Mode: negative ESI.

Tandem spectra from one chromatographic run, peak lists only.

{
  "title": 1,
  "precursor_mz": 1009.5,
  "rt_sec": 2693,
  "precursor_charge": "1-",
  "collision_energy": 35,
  "msms": [[963.2, 1000], [964.1, 34]]
}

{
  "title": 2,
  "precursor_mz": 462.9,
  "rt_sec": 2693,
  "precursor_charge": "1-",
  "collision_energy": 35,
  "msms": [[161.0, 17], [163.0, 31], [218.9, 58], [219.8, 15], [220.9, 70], [372.1, 11], [395.0, 22], [402.8, 24], [403.9, 172], [404.8, 1000], [405.8, 144], [415.7, 26], [416.8, 13], [417.6, 10], [418.6, 13]]
}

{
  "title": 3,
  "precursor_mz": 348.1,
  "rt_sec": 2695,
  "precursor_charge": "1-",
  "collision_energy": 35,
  "msms": [[206.9, 1000], [208.1, 56], [278.9, 63], [281.0, 39], [290.9, 396], [304.0, 1000], [305.2, 93], [321.0, 16]]
}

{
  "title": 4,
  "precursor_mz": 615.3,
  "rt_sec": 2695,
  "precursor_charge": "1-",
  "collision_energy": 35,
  "msms": [[462.9, 19], [545.7, 27], [546.6, 20], [567.8, 44], [569.0, 29], [571.1, 1000], [572.3, 62], [596.1, 11], [613.3, 18]]
}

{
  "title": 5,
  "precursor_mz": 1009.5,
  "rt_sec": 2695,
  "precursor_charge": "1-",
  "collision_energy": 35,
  "msms": [[960.4, 13], [963.2, 1000], [964.3, 54]]
}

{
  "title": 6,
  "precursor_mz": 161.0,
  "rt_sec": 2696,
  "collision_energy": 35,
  "msms": [[81.0, 15], [83.0, 17], [85.1, 45], [92.8, 17], [99.0, 84], [113.1, 33], [115.1, 27], [124.9, 457], [126.1, 25], [131.8, 43], [132.8, 61], [142.9, 36], [146.3, 36], [160.9, 1000]]
}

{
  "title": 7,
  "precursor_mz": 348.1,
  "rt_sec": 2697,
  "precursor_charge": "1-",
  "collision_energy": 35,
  "msms": [[207.0, 935], [207.9, 44], [278.9, 66], [280.9, 40], [290.9, 414], [304.1, 1000], [305.1, 56], [321.0, 12]]
}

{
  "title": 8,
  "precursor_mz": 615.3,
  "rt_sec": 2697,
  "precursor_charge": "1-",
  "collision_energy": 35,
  "msms": [[305.9, 14], [462.8, 15], [478.6, 12], [529.1, 12], [530.6, 15], [545.7, 44], [546.7, 29], [567.6, 130], [568.8, 51], [569.6, 14], [571.2, 1000], [572.3, 107], [596.3, 11], [613.3, 18]]
}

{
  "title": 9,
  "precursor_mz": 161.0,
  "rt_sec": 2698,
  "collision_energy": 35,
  "msms": [[99.0, 25], [113.1, 43], [117.9, 20], [124.9, 581], [126.0, 74], [131.0, 199], [133.3, 20], [143.1, 29], [160.9, 1000]]
}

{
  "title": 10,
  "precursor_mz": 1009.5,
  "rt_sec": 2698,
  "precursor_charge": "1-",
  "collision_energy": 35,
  "msms": [[871.4, 16], [939.7, 13], [960.4, 14], [961.5, 37], [963.2, 1000], [964.3, 51], [965.4, 11], [988.1, 11]]
}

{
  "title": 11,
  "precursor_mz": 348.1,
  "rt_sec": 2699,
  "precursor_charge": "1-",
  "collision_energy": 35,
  "msms": [[207.0, 956], [208.0, 46], [279.0, 65], [281.0, 44], [290.9, 362], [302.9, 12], [304.0, 1000], [305.1, 80], [320.9, 11]]
}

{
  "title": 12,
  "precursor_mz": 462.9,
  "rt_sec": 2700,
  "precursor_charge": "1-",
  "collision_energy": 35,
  "msms": [[160.9, 29], [163.0, 20], [218.9, 51], [220.8, 39], [379.8, 12], [395.0, 39], [395.9, 12], [403.2, 27], [404.1, 161], [404.9, 1000], [405.9, 170], [415.9, 24], [418.2, 24], [419.2, 16]]
}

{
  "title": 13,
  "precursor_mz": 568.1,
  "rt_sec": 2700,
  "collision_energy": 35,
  "msms": [[207.0, 247], [304.1, 170], [322.9, 58], [324.8, 52], [347.9, 1000], [348.9, 36], [416.6, 27], [430.6, 39], [498.6, 95], [499.9, 101], [500.8, 130], [508.2, 28], [508.9, 73], [510.7, 92], [521.6, 136], [522.8, 100], [523.7, 29], [549.2, 31]]
}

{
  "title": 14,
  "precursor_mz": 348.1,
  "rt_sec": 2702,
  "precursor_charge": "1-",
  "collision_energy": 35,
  "msms": [[207.0, 999], [208.0, 41], [278.9, 65], [280.7, 42], [290.9, 354], [304.0, 1000], [305.1, 69], [320.8, 16]]
}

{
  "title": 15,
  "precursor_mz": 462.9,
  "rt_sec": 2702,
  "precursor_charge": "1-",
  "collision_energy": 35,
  "msms": [[160.9, 28], [162.9, 32], [218.9, 56], [220.1, 12], [221.0, 68], [278.8, 11], [287.1, 17], [326.8, 12], [393.9, 12], [394.8, 23], [402.9, 14], [404.0, 215], [404.8, 1000], [405.9, 164], [415.8, 51], [417.5, 21]]
}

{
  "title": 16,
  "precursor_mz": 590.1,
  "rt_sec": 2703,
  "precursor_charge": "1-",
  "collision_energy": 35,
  "msms": [[207.0, 577], [304.1, 629], [305.0, 173], [448.8, 848], [449.8, 156], [452.9, 60], [463.0, 123], [464.8, 81], [496.9, 64], [499.0, 54], [521.0, 111], [522.2, 210], [522.9, 1000], [532.0, 783], [533.0, 279], [543.1, 216], [544.3, 158], [569.2, 91]]
}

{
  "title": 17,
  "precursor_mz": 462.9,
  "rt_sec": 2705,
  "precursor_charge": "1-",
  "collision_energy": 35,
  "msms": [[161.0, 40], [163.0, 36], [218.9, 83], [221.0, 66], [287.0, 24], [393.8, 12], [394.8, 23], [402.7, 20], [404.0, 185], [404.8, 1000], [405.8, 168], [415.8, 37], [416.8, 20], [418.2, 18], [443.5, 11], [445.0, 11]]
}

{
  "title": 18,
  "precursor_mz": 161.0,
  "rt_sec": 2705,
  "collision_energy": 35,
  "msms": [[88.9, 29], [92.8, 18], [97.2, 49], [99.1, 21], [101.8, 25], [115.9, 23], [116.9, 49], [118.0, 43], [125.0, 314], [125.9, 24], [130.0, 45], [130.9, 20], [134.0, 19], [141.7, 23], [161.0, 1000]]
}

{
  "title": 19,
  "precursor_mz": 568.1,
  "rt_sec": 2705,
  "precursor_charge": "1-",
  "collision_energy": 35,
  "msms": [[207.0, 184], [304.1, 145], [322.9, 25], [347.3, 67], [347.9, 1000], [348.7, 71], [405.8, 26], [432.5, 48], [465.0, 30], [498.7, 57], [499.9, 48], [500.9, 56], [508.9, 27], [510.8, 52], [520.8, 35], [521.8, 110], [524.5, 32], [544.1, 23]]
}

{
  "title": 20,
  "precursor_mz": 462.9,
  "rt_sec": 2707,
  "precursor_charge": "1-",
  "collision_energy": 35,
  "msms": [[160.9, 23], [163.0, 17], [218.9, 58], [220.1, 21], [220.9, 73], [372.1, 18], [380.1, 15], [393.1, 11], [394.1, 13], [394.8, 43], [403.8, 150], [404.8, 1000], [405.9, 136], [415.9, 32], [417.0, 18], [417.8, 21], [444.4, 14]]
}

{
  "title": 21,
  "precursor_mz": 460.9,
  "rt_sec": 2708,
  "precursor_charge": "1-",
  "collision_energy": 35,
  "msms": [[160.9, 42], [207.1, 38], [218.9, 89], [304.1, 18], [318.9, 16], [372.0, 18], [391.9, 11], [392.9, 39], [394.0, 21], [402.8, 1000], [403.8, 193], [413.7, 47], [414.8, 28], [415.9, 32]]
}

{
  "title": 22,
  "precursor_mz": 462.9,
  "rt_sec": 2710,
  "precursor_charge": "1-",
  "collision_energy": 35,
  "msms": [[160.9, 35], [163.0, 25], [219.0, 67], [220.3, 11], [221.0, 37], [286.8, 26], [394.0, 15], [394.9, 40], [402.9, 38], [403.8, 112], [404.8, 1000], [405.8, 185], [416.0, 24], [417.2, 16], [419.0, 13], [431.8, 13], [443.4, 11]]
}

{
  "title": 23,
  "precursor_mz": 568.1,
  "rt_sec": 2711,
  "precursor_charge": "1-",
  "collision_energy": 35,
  "msms": [[206.9, 132], [218.8, 55], [303.9, 119], [323.1, 37], [324.9, 25], [347.9, 1000], [348.9, 28], [377.8, 26], [432.6, 49], [451.4, 18], [499.0, 30], [500.6, 118], [508.7, 36], [509.9, 24], [510.8, 22], [521.0, 18], [521.9, 47], [522.8, 48]]
}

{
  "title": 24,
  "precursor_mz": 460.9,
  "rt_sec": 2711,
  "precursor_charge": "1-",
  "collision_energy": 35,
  "msms": [[161.0, 56], [218.9, 94], [220.9, 11], [304.0, 34], [392.0, 12], [392.9, 69], [393.8, 34], [402.8, 1000], [403.8, 164], [414.0, 57], [415.9, 37], [416.8, 17]]
}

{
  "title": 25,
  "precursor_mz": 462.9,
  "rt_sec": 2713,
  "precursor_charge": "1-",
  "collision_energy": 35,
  "msms": [[160.8, 22], [163.1, 19], [219.0, 49], [220.1, 11], [221.0, 45], [394.1, 16], [394.9, 39], [395.7, 15], [402.8, 86], [404.0, 164], [404.8, 1000], [405.9, 149], [415.8, 33], [417.0, 29], [417.9, 16], [420.0, 11], [445.0, 13]]
}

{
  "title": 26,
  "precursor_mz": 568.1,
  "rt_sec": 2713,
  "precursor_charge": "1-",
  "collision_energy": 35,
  "msms": [[207.2, 163], [219.0, 18], [304.1, 106], [305.2, 19], [322.9, 47], [325.0, 50], [347.9, 1000], [348.9, 31], [432.7, 44], [498.7, 81], [499.7, 64], [500.7, 100], [508.7, 63], [510.9, 51], [520.8, 21], [521.8, 82], [523.0, 76], [544.4, 35]]
}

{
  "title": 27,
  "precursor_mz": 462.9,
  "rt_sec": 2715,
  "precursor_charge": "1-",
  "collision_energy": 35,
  "msms": [[161.0, 29], [162.3, 13], [162.9, 18], [218.9, 69], [220.9, 58], [287.0, 30], [326.8, 17], [379.8, 14], [393.9, 25], [394.9, 78], [395.9, 15], [402.9, 40], [404.1, 241], [404.9, 1000], [405.8, 198], [416.0, 24], [416.8, 16], [417.8, 32]]
}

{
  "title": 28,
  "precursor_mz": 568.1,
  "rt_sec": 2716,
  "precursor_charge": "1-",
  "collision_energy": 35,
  "msms": [[207.0, 176], [218.9, 15], [304.1, 139], [323.0, 23], [324.8, 33], [341.2, 14], [347.9, 1000], [348.9, 37], [432.6, 40], [498.8, 32], [500.9, 19], [506.5, 13], [508.5, 22], [510.9, 53], [520.4, 42], [522.0, 59], [522.9, 33], [524.8, 22]]
}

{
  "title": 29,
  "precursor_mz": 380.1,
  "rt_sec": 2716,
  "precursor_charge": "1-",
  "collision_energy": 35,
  "msms": [[242.9, 27], [265.0, 370], [266.0, 78], [302.1, 1000], [303.1, 173], [306.1, 31], [307.0, 12], [310.7, 28], [322.9, 35], [335.0, 13], [335.9, 17], [337.0, 24], [345.8, 28], [359.2, 11], [360.9, 14]]
}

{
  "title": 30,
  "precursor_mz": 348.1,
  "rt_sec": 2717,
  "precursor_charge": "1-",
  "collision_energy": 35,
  "msms": [[207.0, 1000], [208.0, 38], [278.9, 55], [280.9, 20], [290.9, 412], [304.0, 934], [305.0, 67], [320.8, 15]]
}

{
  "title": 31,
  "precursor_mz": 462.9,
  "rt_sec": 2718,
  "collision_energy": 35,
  "msms": [[161.0, 46], [163.0, 22], [218.9, 53], [219.8, 11], [220.9, 50], [287.0, 25], [393.3, 10], [394.0, 14], [394.7, 21], [402.8, 85], [404.0, 171], [404.8, 1000], [405.8, 139], [415.7, 40], [417.1, 24]]
}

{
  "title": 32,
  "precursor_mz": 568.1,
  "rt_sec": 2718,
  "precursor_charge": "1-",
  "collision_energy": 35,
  "msms": [[207.0, 170], [207.9, 28], [304.1, 131], [322.8, 56], [347.8, 1000], [348.8, 24], [416.7, 31], [430.8, 26], [498.8, 62], [499.9, 51], [500.8, 74], [508.7, 42], [520.1, 31], [520.9, 54], [521.7, 53], [522.6, 46], [524.6, 30], [544.3, 34]]
}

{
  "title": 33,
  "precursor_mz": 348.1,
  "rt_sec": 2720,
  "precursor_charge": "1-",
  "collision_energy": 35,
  "msms": [[207.0, 924], [208.1, 34], [278.8, 62], [280.9, 29], [290.8, 372], [304.0, 1000], [305.0, 53], [320.8, 13]]
}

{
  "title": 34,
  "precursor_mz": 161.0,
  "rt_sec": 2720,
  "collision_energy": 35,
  "msms": [[73.0, 38], [92.9, 112], [98.8, 31], [113.1, 39], [115.6, 34], [117.0, 98], [118.0, 37], [124.9, 593], [126.1, 56], [128.9, 37], [130.8, 115], [160.9, 1000]]
}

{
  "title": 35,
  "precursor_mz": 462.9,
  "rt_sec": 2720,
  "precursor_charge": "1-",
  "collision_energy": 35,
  "msms": [[160.9, 44], [162.0, 15], [162.9, 19], [218.9, 48], [220.9, 44], [287.1, 20], [371.3, 11], [394.9, 71], [396.0, 15], [402.9, 35], [404.0, 204], [404.8, 1000], [405.8, 165], [415.7, 39], [417.0, 17], [418.1, 20]]
}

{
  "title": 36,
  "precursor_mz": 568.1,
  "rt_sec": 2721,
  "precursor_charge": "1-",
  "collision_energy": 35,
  "msms": [[207.1, 219], [219.0, 36], [304.2, 211], [322.9, 46], [324.7, 47], [347.9, 1000], [348.9, 39], [432.8, 64], [498.9, 42], [500.2, 87], [500.9, 127], [508.8, 44], [511.0, 57], [520.9, 28], [522.0, 32], [522.7, 24], [549.3, 36], [550.3, 25]]
}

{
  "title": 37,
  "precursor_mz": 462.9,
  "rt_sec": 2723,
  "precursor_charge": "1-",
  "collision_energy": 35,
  "msms": [[161.0, 24], [162.9, 24], [218.8, 36], [221.0, 84], [286.8, 15], [326.5, 11], [394.0, 20], [394.9, 34], [395.9, 11], [402.9, 14], [404.1, 148], [404.8, 1000], [405.9, 186], [415.8, 33], [417.8, 17], [419.4, 11]]
}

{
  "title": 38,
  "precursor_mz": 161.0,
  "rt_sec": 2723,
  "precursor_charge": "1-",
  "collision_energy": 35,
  "msms": [[82.8, 42], [100.9, 69], [116.9, 48], [124.9, 404], [126.2, 40], [130.1, 30], [160.9, 1000]]
}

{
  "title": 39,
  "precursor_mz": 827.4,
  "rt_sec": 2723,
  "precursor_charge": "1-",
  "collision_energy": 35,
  "msms": [[552.4, 44], [606.0, 59], [663.6, 41], [683.7, 49], [687.0, 41], [690.4, 110], [741.4, 57], [757.6, 115], [758.4, 114], [766.4, 65], [767.1, 58], [768.0, 303], [778.4, 48], [779.7, 207], [781.0, 1000], [789.6, 59], [809.2, 75], [810.3, 61]]
}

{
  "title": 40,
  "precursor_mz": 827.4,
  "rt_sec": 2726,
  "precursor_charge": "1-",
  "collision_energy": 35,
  "msms": [[632.7, 68], [648.4, 59], [651.6, 61], [689.4, 85], [700.9, 65], [716.4, 60], [758.0, 80], [758.7, 164], [759.7, 174], [766.5, 56], [767.4, 83], [768.5, 213], [769.6, 174], [779.6, 227], [781.0, 1000], [781.8, 257], [783.2, 56], [808.6, 128]]
}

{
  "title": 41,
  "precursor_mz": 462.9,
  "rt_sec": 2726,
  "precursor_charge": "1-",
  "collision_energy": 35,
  "msms": [[160.9, 28], [162.9, 31], [218.9, 52], [219.9, 15], [221.0, 56], [221.9, 16], [286.8, 15], [326.8, 11], [394.3, 20], [395.0, 33], [402.8, 42], [404.1, 246], [404.8, 1000], [405.8, 197], [415.8, 42], [416.9, 36], [417.9, 11], [444.8, 12]]
}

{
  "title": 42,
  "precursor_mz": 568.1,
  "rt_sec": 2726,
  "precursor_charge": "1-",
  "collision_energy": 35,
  "msms": [[206.9, 214], [218.8, 52], [304.1, 129], [322.9, 81], [325.0, 40], [347.8, 1000], [348.8, 73], [427.0, 20], [492.0, 23], [498.7, 87], [499.9, 54], [500.7, 89], [509.0, 35], [510.8, 35], [521.6, 149], [522.5, 41], [524.9, 20], [551.1, 63]]
}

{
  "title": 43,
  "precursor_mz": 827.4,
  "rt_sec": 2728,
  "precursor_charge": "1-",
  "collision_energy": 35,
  "msms": [[340.8, 41], [457.3, 54], [589.6, 65], [750.5, 57], [751.3, 69], [758.8, 176], [759.8, 154], [763.0, 50], [766.3, 83], [768.1, 167], [769.1, 101], [770.0, 140], [779.8, 200], [781.0, 1000], [782.2, 171], [792.7, 41], [793.3, 48], [807.1, 61]]
}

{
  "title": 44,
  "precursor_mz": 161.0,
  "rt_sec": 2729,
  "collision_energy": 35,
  "msms": [[59.0, 23], [70.9, 20], [84.9, 20], [87.0, 16], [93.0, 14], [117.0, 69], [125.0, 807], [125.9, 27], [129.2, 28], [131.0, 31], [143.0, 124], [161.0, 1000]]
}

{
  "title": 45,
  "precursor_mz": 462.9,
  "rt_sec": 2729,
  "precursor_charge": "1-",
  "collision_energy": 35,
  "msms": [[160.9, 28], [163.0, 21], [209.0, 11], [218.9, 65], [220.9, 58], [395.0, 62], [396.0, 13], [403.1, 28], [404.0, 183], [404.8, 1000], [405.8, 112], [415.9, 30], [417.0, 17], [417.9, 18], [418.7, 12]]
}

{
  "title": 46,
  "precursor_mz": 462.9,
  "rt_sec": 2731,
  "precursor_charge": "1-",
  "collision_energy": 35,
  "msms": [[160.8, 33], [163.0, 16], [219.0, 48], [220.9, 46], [394.9, 42], [404.0, 192], [404.8, 1000], [405.9, 174], [416.0, 11], [416.9, 16], [418.0, 12]]
}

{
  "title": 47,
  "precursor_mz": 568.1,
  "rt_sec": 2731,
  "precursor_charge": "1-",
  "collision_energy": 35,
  "msms": [[207.0, 210], [218.9, 44], [304.0, 179], [322.9, 41], [325.0, 58], [347.4, 79], [348.0, 1000], [348.8, 36], [432.6, 34], [498.4, 48], [499.0, 48], [500.8, 121], [508.7, 41], [510.9, 39], [521.0, 89], [521.9, 78], [523.0, 70], [525.0, 28]]
}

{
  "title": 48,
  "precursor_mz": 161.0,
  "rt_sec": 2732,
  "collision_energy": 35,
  "msms": [[117.0, 34], [125.0, 425], [133.4, 29], [161.0, 1000]]
}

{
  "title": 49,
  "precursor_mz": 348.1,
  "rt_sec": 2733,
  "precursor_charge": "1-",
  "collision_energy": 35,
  "msms": [[206.9, 981], [208.0, 48], [278.8, 78], [281.0, 34], [290.9, 377], [304.0, 1000], [305.0, 92], [320.9, 18]]
}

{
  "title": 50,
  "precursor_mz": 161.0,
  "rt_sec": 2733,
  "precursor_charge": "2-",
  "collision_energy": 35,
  "msms": [[97.3, 24], [115.9, 26], [117.9, 27], [124.9, 692], [127.1, 20], [131.0, 133], [131.9, 39], [141.0, 25], [141.7, 21], [143.1, 35], [143.9, 14], [161.0, 1000], [163.0, 52]]
}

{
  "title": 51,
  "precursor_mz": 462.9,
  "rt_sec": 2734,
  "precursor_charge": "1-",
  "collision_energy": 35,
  "msms": [[161.0, 33], [162.8, 27], [218.9, 57], [220.1, 13], [221.0, 50], [274.9, 10], [287.1, 16], [380.0, 11], [394.6, 37], [402.8, 31], [403.8, 193], [404.8, 1000], [405.9, 173], [415.9, 28], [417.3, 28], [444.8, 13]]
}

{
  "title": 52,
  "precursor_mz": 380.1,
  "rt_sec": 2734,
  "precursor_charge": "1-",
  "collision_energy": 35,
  "msms": [[157.9, 12], [242.8, 50], [265.0, 453], [266.1, 75], [302.1, 1000], [303.2, 167], [306.0, 44], [310.8, 46], [312.4, 15], [320.9, 48], [321.9, 13], [322.9, 10], [332.9, 11], [334.8, 19], [335.9, 16], [336.9, 22], [346.0, 26], [359.0, 12]]
}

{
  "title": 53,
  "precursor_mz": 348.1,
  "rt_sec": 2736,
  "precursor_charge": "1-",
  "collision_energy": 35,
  "msms": [[207.0, 1000], [208.0, 39], [278.8, 73], [281.0, 38], [290.9, 355], [291.9, 11], [304.1, 957], [305.2, 63]]
}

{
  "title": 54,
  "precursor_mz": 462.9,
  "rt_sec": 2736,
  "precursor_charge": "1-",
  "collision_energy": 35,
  "msms": [[161.0, 16], [162.9, 18], [218.9, 63], [220.1, 24], [220.9, 44], [287.1, 13], [394.3, 27], [395.1, 29], [402.8, 31], [403.7, 89], [404.8, 1000], [405.8, 126], [416.9, 11], [417.9, 14]]
}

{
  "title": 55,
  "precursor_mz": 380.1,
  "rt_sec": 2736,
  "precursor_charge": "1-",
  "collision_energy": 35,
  "msms": [[242.8, 48], [265.1, 408], [266.1, 70], [302.1, 1000], [303.2, 194], [306.0, 17], [310.7, 45], [311.6, 15], [320.9, 24], [322.8, 28], [332.8, 11], [334.9, 25], [335.8, 30], [346.0, 34]]
}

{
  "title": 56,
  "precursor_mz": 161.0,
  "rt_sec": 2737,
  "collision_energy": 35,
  "msms": [[72.8, 20], [92.6, 29], [96.6, 22], [124.9, 434], [126.0, 42], [131.0, 55], [161.0, 1000]]
}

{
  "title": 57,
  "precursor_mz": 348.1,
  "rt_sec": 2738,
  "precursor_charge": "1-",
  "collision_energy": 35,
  "msms": [[207.0, 1000], [208.1, 35], [278.9, 71], [281.1, 29], [290.9, 387], [304.0, 988], [305.0, 60], [314.1, 10], [321.0, 14]]
}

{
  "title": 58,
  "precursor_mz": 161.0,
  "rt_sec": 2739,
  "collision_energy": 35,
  "msms": [[73.1, 31], [116.0, 20], [117.0, 38], [119.0, 23], [125.0, 565], [125.7, 63], [126.8, 33], [143.1, 23], [161.0, 1000]]
}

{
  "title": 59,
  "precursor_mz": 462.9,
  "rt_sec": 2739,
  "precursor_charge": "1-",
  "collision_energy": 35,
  "msms": [[161.0, 41], [163.0, 30], [218.9, 41], [219.9, 16], [220.9, 55], [221.9, 13], [379.9, 19], [394.2, 16], [394.9, 67], [403.1, 27], [404.2, 256], [404.8, 1000], [405.8, 131], [415.8, 32], [416.8, 14], [417.8, 21], [418.8, 12], [445.8, 13]]
}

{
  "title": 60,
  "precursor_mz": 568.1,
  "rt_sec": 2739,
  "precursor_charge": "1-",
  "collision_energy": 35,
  "msms": [[207.0, 177], [304.1, 149], [322.7, 24], [347.9, 1000], [406.8, 20], [430.8, 23], [432.6, 39], [464.8, 22], [467.2, 90], [498.6, 55], [499.5, 50], [500.8, 61], [511.0, 47], [521.1, 112], [523.1, 40], [530.0, 19], [549.7, 24], [551.1, 30]]
}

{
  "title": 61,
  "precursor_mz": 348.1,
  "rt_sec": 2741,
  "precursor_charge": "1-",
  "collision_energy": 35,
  "msms": [[207.0, 966], [208.1, 41], [278.9, 66], [281.0, 39], [290.8, 406], [304.0, 1000], [304.9, 59], [320.8, 14]]
}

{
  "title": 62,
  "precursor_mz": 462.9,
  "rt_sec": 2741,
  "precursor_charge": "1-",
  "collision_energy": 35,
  "msms": [[161.0, 18], [162.9, 30], [218.9, 44], [221.0, 32], [286.8, 16], [326.5, 16], [379.9, 12], [394.7, 45], [402.8, 24], [403.8, 109], [404.8, 1000], [405.8, 126], [415.7, 27], [416.8, 21], [417.8, 23]]
}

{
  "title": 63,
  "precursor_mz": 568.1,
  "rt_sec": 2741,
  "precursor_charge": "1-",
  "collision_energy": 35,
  "msms": [[206.9, 172], [304.1, 167], [322.9, 42], [324.9, 41], [347.9, 1000], [349.0, 39], [407.3, 26], [432.6, 55], [467.1, 97], [498.7, 66], [499.4, 51], [500.8, 71], [506.9, 23], [508.9, 53], [510.7, 51], [520.1, 34], [521.0, 36], [521.9, 127]]
}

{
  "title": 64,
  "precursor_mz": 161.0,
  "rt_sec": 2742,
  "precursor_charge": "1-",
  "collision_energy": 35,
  "msms": [[72.9, 38], [88.8, 20], [101.0, 20], [115.9, 33], [117.7, 20], [124.9, 527], [126.1, 40], [127.0, 42], [157.7, 64], [160.9, 1000]]
}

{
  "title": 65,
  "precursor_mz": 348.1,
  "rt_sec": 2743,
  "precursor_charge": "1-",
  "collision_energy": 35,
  "msms": [[207.0, 932], [208.1, 39], [278.9, 71], [281.0, 37], [290.9, 374], [304.0, 1000], [305.1, 59], [321.0, 21]]
}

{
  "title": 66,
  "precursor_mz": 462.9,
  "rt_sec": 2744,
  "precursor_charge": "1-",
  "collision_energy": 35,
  "msms": [[161.0, 34], [162.9, 19], [218.9, 51], [220.9, 61], [326.9, 11], [380.1, 10], [394.3, 18], [394.9, 47], [395.8, 12], [403.0, 42], [404.1, 151], [404.8, 1000], [405.8, 186], [415.9, 34], [417.0, 15], [418.0, 21]]
}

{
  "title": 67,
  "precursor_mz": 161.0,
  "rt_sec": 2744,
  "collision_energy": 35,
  "msms": [[71.2, 23], [89.0, 55], [116.0, 40], [124.9, 539], [126.1, 34], [131.0, 146], [132.0, 23], [132.8, 21], [143.6, 50], [160.9, 1000]]
}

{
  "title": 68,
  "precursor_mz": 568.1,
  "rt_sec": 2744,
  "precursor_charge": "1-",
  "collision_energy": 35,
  "msms": [[207.0, 235], [219.0, 23], [304.2, 216], [322.8, 37], [324.9, 45], [347.9, 1000], [348.9, 55], [432.7, 67], [467.0, 103], [498.8, 25], [499.9, 28], [500.6, 74], [508.9, 48], [510.8, 27], [520.7, 34], [521.7, 64], [522.8, 57], [545.6, 31]]
}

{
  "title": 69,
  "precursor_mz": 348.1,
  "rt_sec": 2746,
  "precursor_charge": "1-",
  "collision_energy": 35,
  "msms": [[207.0, 975], [208.1, 36], [279.0, 52], [281.0, 31], [290.9, 399], [304.0, 1000], [305.0, 77], [320.7, 16]]
}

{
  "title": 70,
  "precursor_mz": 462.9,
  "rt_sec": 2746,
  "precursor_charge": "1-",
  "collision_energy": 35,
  "msms": [[161.0, 15], [163.0, 25], [218.9, 56], [220.1, 33], [221.0, 39], [394.0, 12], [394.9, 34], [402.8, 22], [403.9, 125], [404.8, 1000], [405.9, 140], [416.0, 46], [417.8, 14], [418.9, 21]]
}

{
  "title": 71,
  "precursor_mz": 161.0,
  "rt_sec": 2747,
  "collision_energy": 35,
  "msms": [[69.0, 28], [72.9, 24], [84.8, 26], [89.0, 50], [115.1, 43], [118.2, 33], [120.9, 26], [124.9, 531], [126.1, 18], [129.7, 25], [130.8, 75], [143.1, 55], [161.0, 1000]]
}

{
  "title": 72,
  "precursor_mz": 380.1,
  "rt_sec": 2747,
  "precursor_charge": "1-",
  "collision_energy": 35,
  "msms": [[242.9, 44], [265.1, 373], [266.1, 56], [302.1, 1000], [303.0, 180], [305.9, 26], [310.7, 46], [312.8, 11], [320.9, 35], [323.0, 16], [334.0, 13], [334.9, 15], [335.9, 22], [346.1, 44], [360.8, 14]]
}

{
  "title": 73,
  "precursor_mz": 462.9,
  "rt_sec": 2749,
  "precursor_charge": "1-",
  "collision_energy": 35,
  "msms": [[161.0, 32], [162.8, 14], [218.8, 66], [220.0, 14], [221.0, 49], [276.8, 24], [286.8, 27], [380.0, 31], [394.0, 18], [394.8, 29], [402.9, 24], [403.9, 141], [404.8, 1000], [405.9, 164], [415.8, 26], [417.0, 26]]
}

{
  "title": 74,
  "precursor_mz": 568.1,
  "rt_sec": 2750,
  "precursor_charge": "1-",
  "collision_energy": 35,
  "msms": [[207.1, 154], [218.8, 30], [304.1, 175], [322.9, 51], [347.8, 1000], [348.8, 39], [418.7, 29], [432.8, 42], [467.2, 65], [498.8, 50], [499.9, 32], [500.8, 104], [506.3, 26], [509.0, 31], [520.6, 43], [521.7, 88], [522.6, 53], [524.6, 44]]
}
